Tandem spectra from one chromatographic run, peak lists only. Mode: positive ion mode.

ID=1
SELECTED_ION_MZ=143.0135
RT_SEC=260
m/z|RelativeIntensity
94.013|572
94.998|451
104.010|379
115.037|612
115.054|491
116.066|435
117.012|322
117.056|322
118.073|419
121.061|483
122.022|999
123.013|346
127.061|387
134.007|894
139.046|564

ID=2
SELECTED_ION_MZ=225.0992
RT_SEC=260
m/z|RelativeIntensity
101.949|62
105.068|56
106.988|46
109.065|47
116.973|93
117.967|56
119.018|71
124.006|67
126.976|66
128.953|55
134.944|38
137.963|56
138.001|62
140.047|60
141.001|63
142.977|143
143.956|58
148.075|53
151.005|48
152.020|76
154.038|83
157.079|71
161.973|58
168.995|59
179.110|77
179.134|47
183.019|76
184.064|48
188.931|42
189.008|57
191.000|64
193.076|56
193.140|67
209.002|62
223.128|72
225.098|999

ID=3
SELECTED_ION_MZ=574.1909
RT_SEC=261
m/z|RelativeIntensity
189.049|51
226.110|46
233.068|49
245.905|45
251.072|46
262.015|47
267.113|56
343.121|48
391.037|48
405.180|56
407.154|45
419.474|54
423.035|74
451.079|52
453.165|54
465.912|43
471.241|44
481.536|44
482.156|46
483.748|50
490.006|47
492.719|47
510.184|49
514.220|84
514.727|45
523.226|207
523.726|156
523.873|64
524.216|162
524.725|49
553.562|54
571.181|115
571.683|54
572.026|43
572.193|79
574.193|999

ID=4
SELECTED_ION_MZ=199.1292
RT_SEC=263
m/z|RelativeIntensity
111.114|113
117.074|88
117.926|93
121.100|90
123.079|130
125.017|95
125.115|80
128.948|86
134.997|96
135.115|105
138.980|78
141.083|96
144.080|93
153.131|71
155.966|75
156.137|88
156.964|103
157.014|78
158.051|106
158.945|78
158.969|156
159.971|75
166.970|81
169.106|121
173.026|90
174.033|91
174.088|73
175.024|105
176.980|105
179.964|178
181.123|86
182.063|71
183.931|85
184.929|83
191.041|95
199.129|999

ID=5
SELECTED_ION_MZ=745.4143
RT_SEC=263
m/z|RelativeIntensity
125.035|73
285.047|90
286.066|79
439.029|77
442.288|59
451.451|65
500.106|59
527.007|73
547.971|87
551.957|59
587.992|69
589.909|63
599.894|51
601.987|73
607.203|55
622.027|102
634.957|73
642.668|85
645.021|75
645.967|83
659.318|78
685.054|83
694.771|90
705.176|75
705.958|65
705.991|81
708.806|70
721.146|71
724.019|52
724.469|54
725.010|67
725.423|59
727.740|63
742.666|54
743.452|51
745.413|999

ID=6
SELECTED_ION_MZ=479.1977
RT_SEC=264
m/z|RelativeIntensity
144.073|21
150.053|22
198.024|25
199.127|25
225.100|28
253.098|24
274.152|26
274.996|23
278.086|24
286.126|23
288.976|35
298.006|31
313.149|26
346.065|23
355.004|33
388.063|24
414.209|27
415.071|22
419.218|23
427.225|25
428.227|257
428.731|100
429.235|48
435.866|33
436.726|31
439.034|23
439.219|27
440.177|25
440.248|25
446.874|25
448.533|22
471.505|26
476.190|123
476.691|120
477.193|31
479.197|999

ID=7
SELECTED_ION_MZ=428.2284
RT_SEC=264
m/z|RelativeIntensity
97.073|65
125.072|67
130.999|63
135.078|65
161.009|90
181.096|999
182.103|61
183.104|79
210.955|84
219.102|63
219.135|72
221.140|86
221.934|65
227.101|105
237.076|91
249.114|59
250.086|65
254.029|58
283.064|82
313.202|70
324.968|96
327.099|83
331.215|58
371.212|75
383.895|73
384.199|59
388.243|62
400.168|69
408.126|67
408.947|86
410.421|79
415.022|75
425.204|62
426.275|112
426.321|58
428.227|148

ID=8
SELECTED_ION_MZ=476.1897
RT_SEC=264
m/z|RelativeIntensity
163.031|149
189.042|209
203.103|156
233.074|167
244.126|151
251.006|118
251.074|125
266.125|118
301.092|116
315.149|130
321.112|190
370.185|139
371.162|156
384.695|121
394.211|142
401.974|153
404.396|142
407.491|135
416.048|142
417.243|135
425.220|153
426.236|151
428.130|118
428.228|999
428.728|448
428.917|167
429.217|146
429.742|139
434.865|118
436.747|146
439.722|151
449.124|130
452.475|156
476.194|850

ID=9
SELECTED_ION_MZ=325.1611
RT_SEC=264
m/z|RelativeIntensity
117.089|75
143.088|146
212.017|144
212.072|124
214.074|88
215.065|106
221.116|110
223.942|126
225.084|110
242.143|135
244.918|80
246.008|113
247.086|119
251.170|91
258.090|93
259.143|95
265.055|122
266.141|122
267.074|102
267.265|128
277.093|124
280.949|53
282.051|51
283.751|144
285.283|210
297.072|62
303.289|108
306.183|71
307.157|93
313.142|62
323.101|130
323.151|130
323.186|113
325.162|999

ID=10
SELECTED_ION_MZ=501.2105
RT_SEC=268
m/z|RelativeIntensity
108.093|20
135.002|20
142.940|20
145.016|20
148.034|25
170.928|22
189.042|24
233.067|20
234.060|20
239.087|19
251.077|29
293.942|24
321.127|22
326.143|20
385.183|20
393.962|21
436.211|21
450.242|315
450.356|20
450.449|20
450.745|164
451.245|35
456.182|20
458.209|30
458.720|19
459.212|21
461.220|25
463.248|40
476.549|22
481.339|22
497.949|20
498.200|85
498.704|68
499.204|82
501.211|999

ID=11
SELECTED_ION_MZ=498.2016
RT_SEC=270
m/z|RelativeIntensity
142.125|291
149.050|190
170.042|190
191.985|194
195.064|194
221.131|277
233.066|241
234.079|194
247.925|219
268.057|223
270.045|194
300.099|208
356.987|219
362.972|241
366.209|208
368.158|198
385.101|208
388.459|223
393.958|212
404.056|198
411.910|234
424.223|270
430.068|237
436.714|198
442.296|216
447.249|244
447.767|216
449.263|237
450.239|999
450.344|219
450.740|514
451.243|266
464.504|212
472.114|241
496.576|201
498.204|913

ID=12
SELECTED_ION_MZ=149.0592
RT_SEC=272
m/z|RelativeIntensity
104.010|89
105.038|61
106.007|55
110.975|51
114.045|81
119.072|41
120.082|207
122.022|59
122.064|52
122.103|40
124.016|125
125.010|28
128.019|50
132.004|37
134.094|213
135.104|999
136.104|91
137.098|22
143.093|66
147.053|38
149.057|92

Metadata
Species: Actinomyces meyeri
Mass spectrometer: maXis
Preparation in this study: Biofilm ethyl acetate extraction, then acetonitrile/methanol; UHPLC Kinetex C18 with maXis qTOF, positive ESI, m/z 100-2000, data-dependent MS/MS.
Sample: material: biofilm extract
Data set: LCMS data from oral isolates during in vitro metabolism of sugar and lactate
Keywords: oral bacteria
